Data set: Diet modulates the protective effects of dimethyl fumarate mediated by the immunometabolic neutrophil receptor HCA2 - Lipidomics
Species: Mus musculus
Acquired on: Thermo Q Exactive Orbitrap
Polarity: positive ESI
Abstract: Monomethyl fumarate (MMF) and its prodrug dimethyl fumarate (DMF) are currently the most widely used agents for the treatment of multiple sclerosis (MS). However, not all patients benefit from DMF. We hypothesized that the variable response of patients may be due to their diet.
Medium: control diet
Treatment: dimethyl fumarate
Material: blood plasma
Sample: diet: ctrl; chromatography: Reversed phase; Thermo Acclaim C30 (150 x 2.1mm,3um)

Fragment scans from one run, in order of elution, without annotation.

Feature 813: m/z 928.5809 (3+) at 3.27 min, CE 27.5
309.279(100)
310.284(14)
283.176(9)
1944.209(8)
1264.209(7)
674.429(5)
440.957(5)
236.825(4)

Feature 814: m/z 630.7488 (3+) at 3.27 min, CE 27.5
309.280(100)
283.265(70)
133.086(64)
177.112(25)
310.282(20)
745.300(14)
792.043(14)
851.488(12)
521.428(12)
273.298(11)
386.887(10)
283.180(10)
505.957(10)
274.672(9)
203.592(9)
172.979(8)
191.204(7)

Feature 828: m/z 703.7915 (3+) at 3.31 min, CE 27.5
309.280(100)
177.113(18)
310.283(17)
283.264(6)
283.176(4)
327.202(4)
175.097(4)
371.230(3)
221.139(3)
155.070(3)
195.123(3)
239.150(2)

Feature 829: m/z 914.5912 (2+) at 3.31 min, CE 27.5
309.280(100)
133.086(52)
177.113(20)
310.283(8)
131.070(6)
137.060(5)
239.150(5)
283.176(4)
155.070(4)
221.138(4)
371.229(3)
175.097(3)
199.097(3)
331.178(3)
327.202(3)
415.257(3)
419.228(3)
459.283(3)
375.204(3)
551.312(3)
219.124(3)
463.253(2)
1816.854(2)
1680.214(2)
243.122(2)
591.368(2)

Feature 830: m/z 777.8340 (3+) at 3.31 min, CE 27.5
309.280(100)
310.283(32)
177.113(16)
309.315(5)
283.176(4)
964.117(3)
786.508(3)
651.040(3)
971.041(3)
221.139(3)
419.347(3)
327.203(3)
503.316(3)
214.559(3)
401.700(2)
311.678(2)
175.096(2)
216.852(2)
169.369(2)
226.254(2)
179.250(2)

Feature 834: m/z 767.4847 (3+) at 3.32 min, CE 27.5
309.280(100)
310.284(18)
177.113(13)
309.315(5)
2088.381(5)
283.176(5)
1915.529(5)
239.151(5)
1435.144(4)
327.205(4)
1173.198(4)
243.124(4)
371.230(4)
175.098(4)
287.152(4)
283.266(4)
221.140(3)
331.179(3)
195.123(3)
182.496(2)
243.683(2)
232.959(2)
231.549(2)

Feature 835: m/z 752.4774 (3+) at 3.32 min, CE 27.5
309.280(100)
177.113(19)
310.283(15)
331.178(9)
283.175(9)
239.149(9)
283.264(8)
155.070(8)
175.096(6)
195.124(6)
540.606(5)
1188.375(5)
299.873(4)
265.256(4)
243.125(4)
199.097(3)
172.158(3)
158.583(3)

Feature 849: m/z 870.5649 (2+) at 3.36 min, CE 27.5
309.280(100)
133.086(67)
177.113(22)
310.283(9)
131.071(6)
283.176(5)
175.097(5)
155.071(5)
327.203(4)
243.123(4)
287.150(4)
239.150(4)
137.060(4)
371.230(3)
463.257(3)
221.139(3)
419.232(3)
375.204(3)
195.123(3)
507.282(3)
331.177(2)
199.097(2)

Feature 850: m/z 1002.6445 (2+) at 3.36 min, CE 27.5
309.279(100)
310.283(20)
177.113(11)
283.177(3)
175.097(3)
375.201(2)
327.203(2)
419.227(2)

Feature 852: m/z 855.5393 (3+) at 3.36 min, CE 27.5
309.279(100)
310.283(18)
177.112(14)
283.177(8)
327.203(6)
2039.053(5)
287.151(5)
1609.172(4)
375.202(4)
265.254(4)
221.139(4)
307.094(4)
262.697(3)
251.041(3)
181.548(3)

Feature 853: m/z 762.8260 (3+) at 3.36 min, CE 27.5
309.280(100)
310.283(16)
177.113(13)
283.176(4)
239.149(3)
175.097(3)
415.257(2)
371.227(2)
221.139(2)

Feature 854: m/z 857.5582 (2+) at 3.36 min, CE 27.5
283.264(100)
133.086(31)
309.278(17)
177.112(10)
310.283(5)
598.382(4)
375.202(4)
443.427(3)
283.233(3)
315.136(3)
283.177(3)
131.070(3)
410.432(3)
272.250(3)
155.070(3)
215.548(3)
191.002(3)
348.263(3)
234.706(3)
174.495(3)
182.544(2)
134.088(2)
126.744(2)

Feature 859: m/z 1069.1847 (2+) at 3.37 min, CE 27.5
309.280(100)
485.266(25)
487.274(20)
544.342(17)
486.270(16)
310.284(12)
545.345(12)
546.345(10)
184.074(10)
547.349(9)
177.112(7)
488.280(7)
1299.730(6)
2054.154(6)
758.916(6)
555.424(6)
146.982(6)
829.082(5)
609.085(5)
568.150(5)
775.202(5)
530.293(5)
459.250(5)
278.547(4)
177.257(4)
271.567(4)
205.143(4)
163.207(3)
154.885(3)

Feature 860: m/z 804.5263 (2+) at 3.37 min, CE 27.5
133.086(100)
309.280(89)
177.113(31)
283.177(9)
131.070(8)
327.203(7)
155.070(7)
239.150(7)
175.097(6)
111.044(6)
371.230(6)
419.229(6)
243.124(6)
287.150(6)
113.060(5)
221.139(5)
199.097(5)
283.264(5)
137.060(5)
331.177(4)
310.284(4)
375.203(4)
463.256(4)
195.123(3)
269.136(3)
157.086(3)
307.263(3)
503.310(3)
1249.586(2)
507.285(2)
551.310(2)
134.089(2)
456.564(2)

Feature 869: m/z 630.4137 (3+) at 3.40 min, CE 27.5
309.279(100)
133.087(72)
283.264(32)
177.113(21)
1681.292(19)
762.596(16)
1298.009(15)
827.096(14)
310.282(13)
155.071(12)
239.344(11)
216.917(10)
236.855(10)
182.764(9)
136.828(7)

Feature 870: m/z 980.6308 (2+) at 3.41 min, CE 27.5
309.280(100)
310.283(15)
177.113(11)
283.176(3)
221.139(2)
155.071(2)

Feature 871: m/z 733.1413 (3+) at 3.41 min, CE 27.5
309.280(100)
310.283(17)
177.113(13)
221.139(3)
327.202(3)
175.097(3)
283.176(3)
371.229(3)
415.255(3)
239.149(2)

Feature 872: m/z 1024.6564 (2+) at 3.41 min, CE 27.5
309.279(100)
310.283(13)
184.073(10)
177.112(9)
496.342(9)
529.400(5)
486.270(4)
545.342(4)
485.264(4)
551.312(3)
465.669(3)
283.175(3)
175.097(2)
458.368(2)
375.203(2)
250.571(2)
385.799(2)

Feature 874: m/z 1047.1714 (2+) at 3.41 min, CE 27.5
309.280(100)
492.307(18)
459.251(14)
551.384(13)
310.283(13)
518.327(9)
177.113(7)
485.267(5)
184.075(5)
486.265(4)
444.120(3)
417.161(3)
417.267(3)
221.139(3)
225.332(3)
223.085(2)
160.581(2)
145.322(2)

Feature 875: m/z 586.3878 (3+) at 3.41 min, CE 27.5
527.255(100)
459.249(88)
518.325(83)
309.282(30)
442.186(28)
1008.978(27)
1067.124(26)
494.820(25)
343.329(22)
231.643(19)
133.086(18)
258.709(17)
124.262(14)

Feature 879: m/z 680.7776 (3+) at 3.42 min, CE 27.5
283.264(100)
284.267(17)
1842.008(12)
1385.748(10)
1037.938(10)
952.061(10)
766.487(10)
462.604(9)
342.414(8)
339.854(8)
177.112(7)
230.948(7)
206.427(6)
194.040(6)

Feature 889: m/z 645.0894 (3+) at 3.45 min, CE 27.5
309.279(100)
133.086(40)
310.285(21)
177.113(16)
283.263(7)
1070.409(4)
265.254(4)
134.089(4)
283.176(4)
221.138(4)
287.150(3)
258.876(3)
357.256(3)
175.096(3)
171.814(3)
153.623(3)
160.009(2)
137.060(2)

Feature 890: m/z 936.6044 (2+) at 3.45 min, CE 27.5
309.279(100)
133.086(33)
310.283(19)
177.113(11)
131.071(3)
327.201(3)
283.175(3)
137.060(2)
155.071(2)
239.149(2)
175.096(2)
134.089(2)
221.139(2)

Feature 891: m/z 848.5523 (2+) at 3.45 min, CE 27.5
309.280(100)
133.086(55)
310.283(23)
177.113(18)
283.176(4)
239.150(4)
131.071(4)
331.175(4)
137.060(4)
155.071(4)
175.097(3)
327.202(3)
375.201(3)
287.150(3)
134.090(3)
283.264(3)
243.123(3)
221.139(3)
371.230(2)
419.230(2)
353.307(2)
199.097(2)

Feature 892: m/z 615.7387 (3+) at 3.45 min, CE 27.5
309.280(100)
283.264(62)
133.086(59)
310.281(21)
177.112(19)
505.467(11)
997.010(10)
434.308(10)
438.429(10)
284.265(10)
682.352(9)
325.024(9)
275.108(7)
154.240(7)
282.639(7)
205.803(7)
133.121(6)
130.442(6)
147.068(5)

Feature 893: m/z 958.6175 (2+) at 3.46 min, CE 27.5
309.280(100)
133.086(29)
310.283(15)
177.113(9)
327.202(2)
419.228(2)
371.230(2)

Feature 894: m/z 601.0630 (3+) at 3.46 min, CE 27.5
309.280(100)
133.086(67)
283.264(38)
1018.313(38)
1035.482(37)
966.264(35)
639.656(35)
474.269(34)
804.141(34)
547.334(33)
348.357(33)
280.426(25)
191.521(21)

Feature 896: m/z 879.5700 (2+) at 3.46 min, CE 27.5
283.264(100)
133.086(23)
177.112(9)
309.279(5)
283.232(4)
1575.825(4)
508.537(3)
137.060(3)
331.179(3)
283.177(3)
542.205(3)
260.319(3)
239.149(3)
281.820(2)
388.119(2)
155.071(2)
178.439(2)
199.097(2)
284.269(2)

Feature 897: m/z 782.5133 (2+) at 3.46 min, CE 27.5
133.086(100)
309.279(77)
177.112(30)
310.283(17)
283.263(13)
155.071(10)
131.071(9)
283.176(8)
137.060(7)
239.150(7)
111.044(6)
327.203(6)
243.123(6)
195.123(6)
175.097(6)
287.150(6)
134.089(6)
113.060(5)
419.231(5)
199.097(5)
331.176(5)
375.203(4)
221.139(4)
371.229(4)
463.257(3)
459.281(3)
415.256(2)
157.086(2)
503.314(2)
181.087(2)
117.091(2)

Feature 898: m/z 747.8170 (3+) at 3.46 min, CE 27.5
309.279(100)
310.283(22)
177.113(17)
283.264(14)
221.140(5)
327.203(4)
155.071(4)
284.268(4)
2203.967(3)
239.151(3)
283.176(3)
1127.509(3)
544.345(3)
175.098(3)
2095.406(3)
1638.652(3)
199.097(3)
1501.983(3)
386.128(2)
353.309(2)
371.232(2)
404.312(2)
311.292(2)
328.391(2)
419.231(2)
293.184(2)

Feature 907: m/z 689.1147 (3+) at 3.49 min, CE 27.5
309.280(100)
177.113(14)
310.283(12)
283.176(3)
239.150(3)
327.203(3)
221.139(3)
175.097(3)
265.254(2)
155.070(2)
415.256(2)

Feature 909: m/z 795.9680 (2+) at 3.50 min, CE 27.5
133.086(100)
309.280(84)
177.113(26)
239.149(9)
131.070(9)
113.060(8)
137.060(8)
155.070(7)
327.201(6)
283.177(6)
375.202(6)
175.096(6)
287.150(6)
111.044(6)
419.232(6)
371.228(5)
309.315(5)
331.177(5)
463.256(4)
195.122(4)
199.097(4)
1067.046(4)
117.091(3)
157.087(3)
1471.926(3)
1430.155(3)
243.125(3)
163.075(3)
730.926(3)
903.718(3)
153.055(3)
669.008(3)
311.995(2)
181.087(2)
151.097(2)

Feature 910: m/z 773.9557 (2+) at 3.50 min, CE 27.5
133.086(100)
309.280(58)
177.113(30)
155.070(9)
111.044(8)
239.149(8)
131.070(8)
283.176(7)
327.203(6)
113.060(6)
137.060(6)
175.096(5)
371.229(5)
419.230(4)
195.124(4)
507.284(4)
287.150(3)
309.315(3)
375.205(3)
181.087(3)
1065.697(3)
117.091(3)
310.284(3)
415.256(3)
331.177(3)
463.249(3)
1267.458(3)
582.642(3)
221.139(3)
199.099(2)
243.123(2)
151.097(2)

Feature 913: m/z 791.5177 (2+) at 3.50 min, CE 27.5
283.264(100)
133.086(31)
309.280(12)
177.113(8)
284.268(5)
1405.658(5)
1188.498(4)
310.282(4)
1341.622(4)
956.267(4)
1088.442(4)
155.071(4)
609.012(3)
459.364(3)
137.060(3)
264.532(2)
140.919(2)
111.044(2)
140.578(2)

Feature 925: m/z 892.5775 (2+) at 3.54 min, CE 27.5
309.280(100)
133.086(29)
177.113(9)
310.282(4)
419.227(3)
131.071(3)
283.175(3)
327.201(2)
375.202(2)
155.070(2)

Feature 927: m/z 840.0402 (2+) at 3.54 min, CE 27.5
309.280(100)
133.086(46)
310.283(22)
177.113(14)
239.149(3)
131.070(3)
419.232(3)
137.060(3)
331.177(3)
155.071(3)
175.096(3)
243.124(3)
375.203(3)
283.175(3)
134.089(2)
287.149(2)
157.086(2)

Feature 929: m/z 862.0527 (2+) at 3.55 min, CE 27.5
309.279(100)
133.086(42)
310.283(21)
177.112(13)
131.070(4)
155.070(3)
283.176(3)
239.151(3)
327.203(3)
221.139(3)
175.097(3)
137.059(2)
419.228(2)
309.227(2)
134.089(2)

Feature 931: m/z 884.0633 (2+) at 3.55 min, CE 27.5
309.280(100)
133.086(37)
310.283(18)
177.113(12)
131.070(3)
137.060(3)
375.201(3)
199.097(3)
155.070(3)
683.011(2)
507.288(2)
243.123(2)
463.254(2)
748.810(2)
415.252(2)
532.824(2)

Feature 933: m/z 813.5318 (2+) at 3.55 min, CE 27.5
283.264(100)
133.086(24)
284.268(18)
177.113(7)
1503.114(3)
175.097(3)
370.708(3)
137.059(3)
309.279(3)
386.191(3)
283.802(3)
620.153(3)
131.070(3)
433.483(2)
327.538(2)
239.149(2)
278.300(2)
206.196(2)

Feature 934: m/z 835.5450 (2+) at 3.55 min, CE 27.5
283.264(100)
133.086(26)
284.267(21)
177.112(8)
309.282(5)
283.232(4)
679.155(4)
779.563(4)
700.618(3)
375.201(3)
383.509(3)
231.057(3)
283.178(3)
155.069(2)
131.071(2)
137.060(2)
